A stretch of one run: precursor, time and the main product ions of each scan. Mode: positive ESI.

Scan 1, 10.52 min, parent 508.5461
130.9891(1.2); 171.0597(1.0); 226.9516(1.3); 256.2635(2.5); 284.2914(2.3); 285.2960(1.1); 306.9004(1.2); 371.1775(1.2); 414.8046(1.0); 437.2357(1.4); 441.3003(2.8); 442.2978(1.5); 506.5668(1.2); 508.5487(100.0)

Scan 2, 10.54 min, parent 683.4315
226.9539(14.1); 465.2313(16.8); 466.2337(12.3); 480.2473(14.2); 503.2496(14.2); 527.2068(15.2); 542.2322(18.8); 549.2876(14.1); 593.2783(35.8); 594.2833(22.0); 642.2771(18.7); 643.2905(12.8); 681.3302(100.0); 683.4371(47.0)

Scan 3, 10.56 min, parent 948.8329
226.9502(21.2); 265.9743(10.0); 327.9297(9.6); 430.9149(14.9); 436.3484(9.3); 441.2980(100.0); 442.3005(35.7); 443.8405(8.9); 470.7946(8.4); 530.5226(13.1); 531.5371(13.8); 540.8875(8.2); 566.1054(8.7); 921.7175(8.2)

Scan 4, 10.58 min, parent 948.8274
135.0539(5.2); 158.9618(10.3); 200.9578(6.1); 226.9457(13.4); 265.9608(5.7); 315.1596(5.2); 362.9258(10.0); 438.4974(12.7); 441.2957(100.0); 442.2979(22.1); 443.2993(11.5); 460.2808(5.3); 576.2653(5.2); 596.2667(5.4)

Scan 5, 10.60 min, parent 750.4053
693.3484(2.4); 709.3815(100.0); 710.3844(36.4); 711.3804(45.0); 712.3821(17.8); 713.3833(3.1)

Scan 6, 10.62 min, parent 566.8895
158.9603(12.3); 226.9522(100.0); 294.9393(24.8); 362.9272(74.2); 430.9150(41.9); 431.9233(10.1); 432.9099(10.3); 498.9044(9.2); 525.3102(7.9); 563.3016(26.7); 564.3007(28.9); 564.6053(6.5); 565.3234(21.2); 565.3793(8.2)

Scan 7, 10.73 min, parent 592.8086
133.0835(52.5); 173.0771(100.0); 226.9493(72.3); 254.2862(60.4); 269.2486(52.5); 326.0569(45.6); 388.8561(47.5); 389.8610(47.5); 446.7979(46.5); 456.8506(77.2); 457.8157(49.5); 590.3189(45.6); 590.3810(70.3); 590.6091(44.6)

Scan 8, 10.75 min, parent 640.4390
122.0972(10.0); 160.9720(11.0); 184.8848(11.7); 353.2316(10.4); 353.9240(11.3); 432.9183(10.2); 507.1397(12.5); 538.5880(10.2); 606.8845(13.0); 610.8870(10.8); 637.3983(13.6); 638.1014(13.0); 638.3478(12.1); 640.4400(100.0)

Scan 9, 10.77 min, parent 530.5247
158.9647(7.1); 226.9518(12.7); 256.9948(1.9); 328.9245(1.8); 362.9263(3.4); 397.7570(1.7); 430.9140(3.7); 495.2781(1.9); 495.8503(2.5); 527.2689(2.0); 527.5187(2.1); 528.4224(3.0); 528.5519(2.8); 530.5265(100.0)

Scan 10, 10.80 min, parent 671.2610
226.9523(31.3); 340.3598(16.8); 362.9228(15.8); 554.2171(13.8); 565.1970(13.4); 593.2275(35.3); 595.2330(18.8); 623.2429(14.4); 640.4504(18.6); 643.2397(14.2); 653.2488(17.4); 655.2622(13.8); 669.4020(18.0); 671.2633(100.0)

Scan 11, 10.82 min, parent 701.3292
158.9639(23.4); 226.9498(61.7); 362.9244(12.1); 430.9140(31.1); 509.1949(16.5); 541.2267(30.6); 556.2435(21.0); 610.2626(9.2); 655.2883(9.7); 656.2833(9.9); 657.2999(22.8); 658.3055(10.9); 697.4514(9.6); 701.3303(100.0)

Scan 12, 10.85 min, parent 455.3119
184.8938(11.3); 189.0188(7.2); 252.8735(6.7); 256.2968(6.3); 275.9430(6.3); 315.1888(7.0); 317.9048(6.4); 320.8605(8.6); 322.8726(6.7); 349.1816(6.9); 453.2457(10.1); 453.2889(8.3); 453.7848(7.0); 455.3120(100.0)

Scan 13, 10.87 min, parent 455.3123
157.0519(6.1); 226.2556(5.5); 263.0604(5.3); 275.1100(6.8); 298.0468(5.4); 320.8610(13.2); 369.6831(6.4); 371.1617(5.0); 388.8484(7.0); 399.2866(5.5); 439.1122(6.4); 453.2224(7.8); 453.2884(10.9); 455.3113(100.0)

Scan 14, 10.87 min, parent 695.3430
503.2417(26.7); 504.2472(14.1); 549.2891(15.5); 550.2944(8.5); 566.3029(6.3); 575.2700(5.8); 593.2769(65.8); 594.2784(29.6); 595.2824(7.3); 621.2892(5.3); 649.3165(7.2); 693.2442(30.6); 693.4899(5.3); 695.3412(100.0)

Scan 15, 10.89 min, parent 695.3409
226.9533(6.4); 362.9302(3.1); 503.2444(9.3); 504.2455(6.5); 549.2858(13.6); 550.2867(3.6); 575.2631(3.1); 593.2735(22.7); 594.2792(10.5); 649.2933(8.1); 650.2911(2.9); 693.2419(34.9); 693.4728(4.6); 695.3419(100.0)

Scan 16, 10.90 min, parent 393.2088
129.9837(7.4); 156.9893(6.8); 158.9616(6.3); 226.9495(10.9); 228.9693(9.1); 256.9601(8.0); 312.3251(6.3); 325.1985(8.1); 346.8340(6.3); 350.9642(7.2); 391.1234(6.3); 391.2928(8.6); 391.3558(6.6); 393.2104(100.0)

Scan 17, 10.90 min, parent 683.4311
129.9883(8.6); 177.1118(9.0); 185.0740(11.7); 187.0559(8.6); 357.2035(9.0); 362.9288(17.2); 368.8984(8.8); 407.4001(9.8); 483.7584(9.2); 563.8749(10.0); 613.3372(15.2); 614.3344(13.5); 681.3683(13.9); 683.4344(100.0)

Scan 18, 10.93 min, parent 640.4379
122.0976(15.7); 226.9522(42.2); 375.2729(15.7); 444.8624(17.6); 498.9140(23.3); 504.8665(16.0); 506.5673(16.3); 569.3378(15.7); 570.3108(17.6); 638.2918(16.0); 638.3228(29.7); 638.4642(19.2); 640.4304(85.3); 640.4438(100.0)

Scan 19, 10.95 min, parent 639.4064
123.1002(8.2); 158.9643(10.0); 284.2646(7.8); 301.1756(8.4); 371.1759(9.4); 392.2240(8.6); 422.2577(8.0); 430.9101(8.2); 468.4266(9.3); 471.0277(8.6); 499.9191(7.8); 569.3093(14.1); 637.4197(9.4); 639.4095(100.0)

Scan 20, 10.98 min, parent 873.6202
199.1546(12.3); 226.9523(53.2); 362.9252(30.8); 438.5033(100.0); 439.5111(35.9); 441.2975(22.2); 442.3030(26.5); 455.3151(23.0); 456.3225(17.7); 469.9167(13.5); 522.5989(11.5); 566.8887(15.6); 870.7220(18.9); 871.5639(15.8)

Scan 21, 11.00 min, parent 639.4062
298.9166(9.0); 311.2952(13.4); 369.0632(7.9); 371.1807(8.6); 404.9124(12.3); 432.8493(7.9); 437.8825(7.9); 469.3304(13.9); 499.9000(8.1); 507.1349(8.5); 560.9020(8.1); 569.3260(8.6); 637.3951(9.5); 639.4097(100.0)

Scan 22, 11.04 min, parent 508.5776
226.9523(1.4); 256.2638(3.9); 284.2949(4.0); 285.2964(1.6); 303.9970(1.3); 306.8956(1.4); 362.3804(1.4); 439.1430(1.9); 441.3016(3.2); 505.2273(1.3); 505.3187(1.3); 506.5294(1.7); 506.5679(2.2); 508.5815(100.0)

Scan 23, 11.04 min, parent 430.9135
119.0814(6.0); 141.1633(6.1); 149.0243(7.8); 158.9666(12.6); 161.1188(6.7); 184.8843(7.2); 226.9518(100.0); 227.9565(7.8); 294.9437(8.7); 320.8720(7.0); 361.1425(7.0); 362.9211(7.2); 397.2456(9.9); 429.3174(18.3)

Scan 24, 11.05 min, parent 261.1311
61.0574(5.1); 149.9776(4.6); 175.9356(3.7); 189.8680(4.3); 202.9565(4.2); 203.0954(4.5); 257.7454(4.9); 258.2755(11.8); 259.1229(10.5); 259.2813(3.3); 261.1317(100.0)

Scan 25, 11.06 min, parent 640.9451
148.1115(6.2); 200.9529(6.4); 202.8657(6.7); 226.9494(12.5); 415.2604(7.9); 430.9352(6.7); 503.3646(6.2); 570.3194(9.6); 593.3896(6.4); 610.4405(6.2); 638.6782(7.5); 639.2966(6.2); 639.4097(100.0); 640.9449(15.3)

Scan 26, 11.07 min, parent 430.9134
121.0308(8.3); 149.0246(9.0); 158.9639(35.0); 163.0875(7.7); 226.9523(100.0); 227.0284(10.5); 227.9644(10.3); 362.9237(8.2); 365.0978(7.4); 397.2372(7.2); 429.1636(7.2); 429.2460(19.6); 429.3293(11.8); 429.3735(7.0)

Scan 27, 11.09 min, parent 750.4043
158.9652(11.1); 226.9531(18.6); 243.9427(8.0); 669.4778(11.3); 693.3415(9.2); 694.3527(8.8); 709.3795(100.0); 710.3835(67.4); 711.3799(69.3); 712.3875(34.9); 713.3746(8.4); 746.8401(18.7); 747.8562(11.0); 748.4723(9.5)

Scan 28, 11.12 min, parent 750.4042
226.9520(25.4); 337.8536(12.2); 352.8060(9.9); 494.5743(15.3); 693.3431(12.2); 695.3466(10.6); 696.3641(11.2); 709.3847(100.0); 710.3829(73.9); 711.3777(41.4); 712.3831(21.0); 746.4822(11.0); 746.8411(21.0); 747.8477(17.8)

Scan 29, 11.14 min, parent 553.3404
123.0890(7.6); 226.9541(9.1); 254.2844(8.0); 352.8056(8.9); 482.2675(9.1); 497.2804(100.0); 498.2828(53.2); 499.2887(9.6); 507.7318(7.6); 508.5443(20.5); 509.5489(18.1); 550.6299(31.7); 551.3541(49.0); 551.6311(24.4)

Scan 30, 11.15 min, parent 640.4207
108.0807(21.5); 123.0294(20.6); 200.0885(20.2); 200.9510(40.4); 265.9629(20.6); 269.9682(22.8); 311.3102(23.6); 420.8922(20.6); 432.9120(30.5); 604.3527(22.3); 637.4435(33.1); 638.6268(24.9); 638.7758(21.9); 640.4146(100.0)

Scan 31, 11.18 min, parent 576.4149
251.0485(47.0); 289.2377(12.3); 307.1094(29.4); 363.1738(57.3); 371.1603(12.6); 420.2381(17.3); 441.2872(19.9); 475.2985(30.8); 476.3004(18.7); 507.2992(12.8); 520.3524(100.0); 521.3577(23.7); 573.5814(18.0); 574.8508(18.9)

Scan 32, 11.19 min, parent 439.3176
173.0218(17.5); 174.0233(2.9); 179.1100(1.0); 214.2545(1.0); 226.9589(1.2); 242.2802(1.2); 306.8949(1.4); 371.1670(1.9); 371.2317(1.2); 410.2107(1.0); 429.9859(1.0); 434.3039(1.0); 437.2378(22.4); 439.3213(100.0)

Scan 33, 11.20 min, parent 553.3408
275.1042(11.5); 324.3785(10.7); 382.1984(10.0); 441.2172(15.6); 486.7769(9.4); 493.6557(9.8); 497.2801(100.0); 498.2844(60.3); 499.2896(12.9); 508.5474(17.6); 509.5451(23.6); 550.6266(83.8); 551.3594(75.0); 551.6342(22.9)

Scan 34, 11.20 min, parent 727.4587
167.1105(9.8); 185.0802(10.5); 226.9576(16.4); 265.9613(8.6); 283.1141(9.6); 320.8589(12.4); 549.2935(8.8); 590.3593(8.8); 592.8091(9.2); 658.3771(12.4); 685.4351(9.6); 686.4417(30.2); 725.5256(12.4); 727.4625(100.0)

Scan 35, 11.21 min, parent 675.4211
226.9526(28.5); 265.9675(12.6); 268.8482(8.1); 292.1262(9.0); 401.9345(7.8); 436.9515(7.8); 447.8986(8.1); 464.2707(8.7); 476.1519(8.0); 563.9152(8.1); 620.2809(7.5); 666.4193(7.6); 673.3021(17.5); 675.4260(100.0)

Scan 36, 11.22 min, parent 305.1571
129.9909(6.0); 132.9943(5.6); 302.1224(5.1); 302.1466(6.0); 303.1014(9.4); 303.1482(9.4); 305.1594(100.0)

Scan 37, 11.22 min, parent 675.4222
189.1282(11.7); 200.9599(13.9); 226.9553(18.1); 265.9659(17.3); 270.0010(11.7); 332.9110(10.8); 337.0308(11.7); 349.1517(11.1); 362.9301(15.5); 404.9264(11.7); 642.4384(12.2); 673.3687(13.0); 673.4479(13.5); 675.4322(100.0)

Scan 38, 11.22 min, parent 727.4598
158.9634(17.4); 226.9512(16.7); 252.8783(13.6); 256.2649(9.2); 265.9675(9.9); 430.9268(12.4); 457.8256(9.4); 564.0656(9.9); 592.8105(12.8); 656.5848(8.7); 685.4326(10.3); 686.4457(17.2); 725.4336(10.3); 727.4592(100.0)

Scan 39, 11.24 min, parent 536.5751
51.8944(5.9); 158.1538(5.9); 233.8077(7.2); 269.3014(6.1); 284.2948(20.3); 430.9181(7.2); 435.2671(6.0); 469.3339(18.0); 519.5864(6.0); 520.5948(8.4); 533.3539(6.4); 533.4091(6.8); 534.5497(8.0); 536.5768(100.0)

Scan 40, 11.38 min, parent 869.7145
226.9504(100.0); 321.2424(13.8); 430.9156(19.4); 494.5634(17.4); 498.9030(20.9); 533.2498(21.7); 550.5005(13.5); 566.8836(25.6); 615.4967(13.8); 616.5045(17.2); 634.8769(14.4); 702.8574(28.6); 867.5706(17.6); 869.7214(45.2)

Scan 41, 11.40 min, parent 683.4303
203.1462(9.0); 221.0891(9.0); 226.9516(13.6); 263.1605(9.9); 271.1630(9.0); 319.2933(8.6); 379.9168(12.2); 388.8642(9.0); 410.4636(11.1); 429.0892(17.0); 430.9201(10.2); 431.0786(9.3); 613.3339(11.3); 683.4345(100.0)

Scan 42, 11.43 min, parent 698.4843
115.1141(8.7); 158.9651(12.0); 226.9512(100.0); 362.9291(32.5); 377.2135(9.8); 430.9110(37.7); 498.9087(12.6); 551.5796(7.9); 566.8998(29.8); 595.2806(8.4); 695.4651(11.7); 696.1560(7.9); 696.4913(9.2); 698.4867(70.2)

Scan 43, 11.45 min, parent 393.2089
90.9738(4.7); 120.9889(6.4); 149.0232(6.4); 149.9576(4.8); 158.9656(12.0); 188.9852(6.1); 191.1777(5.2); 226.9514(5.2); 228.9572(5.4); 275.1227(5.0); 288.1989(5.8); 312.3285(4.9); 391.2508(11.0); 393.2089(100.0)

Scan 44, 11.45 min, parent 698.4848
158.9641(18.1); 226.9524(51.4); 362.9257(21.3); 430.9145(57.1); 498.9027(19.2); 530.8414(15.1); 566.8942(23.2); 585.4391(11.5); 627.2171(13.9); 633.2128(12.2); 634.8719(12.4); 695.7614(11.7); 696.9232(14.3); 698.4873(100.0)

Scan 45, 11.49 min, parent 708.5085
158.9616(15.5); 226.9529(30.2); 401.9372(13.8); 439.2083(22.6); 480.4991(18.5); 495.2673(100.0); 496.2704(20.3); 551.3295(60.8); 607.3904(30.6); 608.3806(15.1); 663.4550(46.6); 664.4586(27.6); 665.4540(21.1); 708.5098(85.5)

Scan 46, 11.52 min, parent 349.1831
137.1532(7.0); 166.0877(7.4); 197.9770(5.8); 216.1560(6.1); 219.1805(5.6); 224.0097(5.2); 279.1424(7.3); 301.1336(6.8); 318.1635(6.4); 342.2537(5.6); 347.1217(14.2); 347.1739(6.8); 349.1834(100.0)

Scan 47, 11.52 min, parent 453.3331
184.8870(10.9); 186.8467(6.7); 187.0387(51.7); 188.0402(9.5); 216.9175(6.8); 226.9560(7.4); 228.2691(7.4); 253.2687(6.8); 289.6881(6.5); 382.1469(6.5); 417.1805(6.4); 429.1146(7.4); 451.2168(8.8); 453.3342(100.0)

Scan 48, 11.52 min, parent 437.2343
158.9672(7.6); 168.0403(6.8); 210.1182(7.7); 226.9481(7.2); 269.9583(6.9); 300.9672(7.6); 367.1810(8.4); 367.2420(6.6); 371.1687(18.4); 376.7580(7.1); 387.2568(6.9); 435.2215(6.8); 435.2630(6.6); 437.2357(100.0)

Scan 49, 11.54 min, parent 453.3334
51.9461(1.4); 158.9643(1.3); 166.8968(1.3); 187.0376(46.6); 188.0404(4.4); 216.9214(1.9); 223.1022(1.2); 252.8798(2.3); 406.3494(1.2); 413.2690(1.3); 442.3803(1.2); 450.0909(1.3); 451.2120(3.0); 453.3351(100.0)

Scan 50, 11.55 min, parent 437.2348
129.9864(7.6); 165.0123(8.2); 184.8903(7.6); 217.1083(9.9); 243.9431(9.9); 252.8766(16.0); 253.8795(10.5); 271.9931(10.1); 299.1271(7.8); 337.1588(8.2); 371.1530(9.9); 371.1813(9.5); 434.2716(10.1); 437.2364(100.0)

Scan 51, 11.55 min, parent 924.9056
203.9813(8.6); 226.9510(37.3); 388.8686(8.6); 399.3229(8.7); 401.9362(8.9); 430.9036(26.0); 441.2970(9.4); 465.3514(11.1); 494.5674(100.0); 495.5721(49.0); 496.5779(11.7); 921.6922(9.4); 923.0161(9.7); 924.9024(12.9)

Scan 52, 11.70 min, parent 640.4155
114.1019(22.5); 283.2679(38.0); 337.9295(18.6); 405.4944(26.0); 459.2694(18.2); 472.8855(19.4); 513.2801(19.0); 520.5772(18.6); 570.3223(19.4); 579.3398(20.2); 637.6786(19.0); 638.5719(24.4); 638.6760(37.2); 640.4127(100.0)

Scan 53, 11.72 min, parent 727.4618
226.9497(18.1); 479.7440(11.7); 645.3457(11.5); 658.3694(16.1); 658.6248(10.5); 685.4337(63.3); 685.5376(11.1); 686.4398(46.0); 686.5007(17.7); 687.4479(13.6); 723.4758(10.9); 725.4408(12.6); 725.5250(12.6); 727.4579(100.0)

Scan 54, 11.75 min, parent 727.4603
133.0626(2.3); 226.9506(3.7); 377.7501(2.6); 430.9016(4.5); 456.8436(3.8); 571.5372(2.6); 685.4326(100.0); 685.8581(2.4); 686.4367(56.5); 687.4386(8.1); 688.4339(4.4); 707.7180(2.4); 725.5289(2.5); 727.4603(23.9)

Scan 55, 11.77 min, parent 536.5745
226.9555(18.7); 262.1694(6.6); 265.9588(13.5); 282.2799(7.0); 283.3177(6.9); 284.2954(14.8); 294.3535(7.8); 312.7998(7.0); 336.9235(14.5); 470.9347(7.0); 494.5328(7.1); 495.5262(10.3); 534.5544(8.2); 536.5762(100.0)

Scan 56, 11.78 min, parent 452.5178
144.9836(6.4); 217.1015(5.5); 228.2575(5.5); 254.2828(5.7); 273.1289(5.7); 284.3329(6.7); 339.9699(9.0); 385.1369(7.8); 393.7884(5.5); 413.2656(5.5); 449.2028(6.2); 450.4551(4.9); 450.7396(6.1); 452.5188(100.0)

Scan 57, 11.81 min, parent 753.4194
94.0888(10.6); 159.0011(4.9); 227.0108(14.4); 228.0077(5.3); 420.9946(5.1); 431.0321(6.2); 683.6027(5.4); 685.6068(100.0); 686.6160(43.5); 687.6182(7.5); 688.6202(9.0); 710.5503(5.1); 712.5574(7.3); 751.6765(5.3)

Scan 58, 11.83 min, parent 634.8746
130.0216(10.1); 159.0026(41.5); 199.8691(10.1); 227.0092(100.0); 363.0180(81.4); 364.0154(9.7); 431.0267(54.2); 432.0302(11.7); 463.0888(9.7); 469.3207(9.5); 499.0253(20.4); 569.4586(12.8); 631.5180(11.5); 632.7322(11.5)

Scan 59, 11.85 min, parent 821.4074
157.1417(8.9); 160.1103(9.9); 161.1009(10.2); 162.1307(9.1); 163.1206(17.5); 226.9530(14.0); 430.9067(12.3); 455.3246(9.3); 455.7578(10.6); 685.4382(100.0); 686.4385(74.5); 687.4327(16.0); 788.4698(9.3); 821.4139(10.6)

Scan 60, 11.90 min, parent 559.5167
123.0076(6.7); 158.9688(6.7); 184.8936(7.1); 235.1402(7.8); 306.3305(7.1); 309.2076(6.7); 330.8486(7.3); 357.1364(7.3); 362.9458(6.7); 516.4933(7.0); 535.2666(8.3); 557.3325(13.8); 557.3745(8.4); 559.5211(100.0)

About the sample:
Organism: Cyanobacteria
Mass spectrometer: maXis
Preparation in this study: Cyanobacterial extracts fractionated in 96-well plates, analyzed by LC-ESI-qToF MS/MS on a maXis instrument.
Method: LC-ESI-qToF MS/MS, maXis
Study: Cyanobacteria
Repository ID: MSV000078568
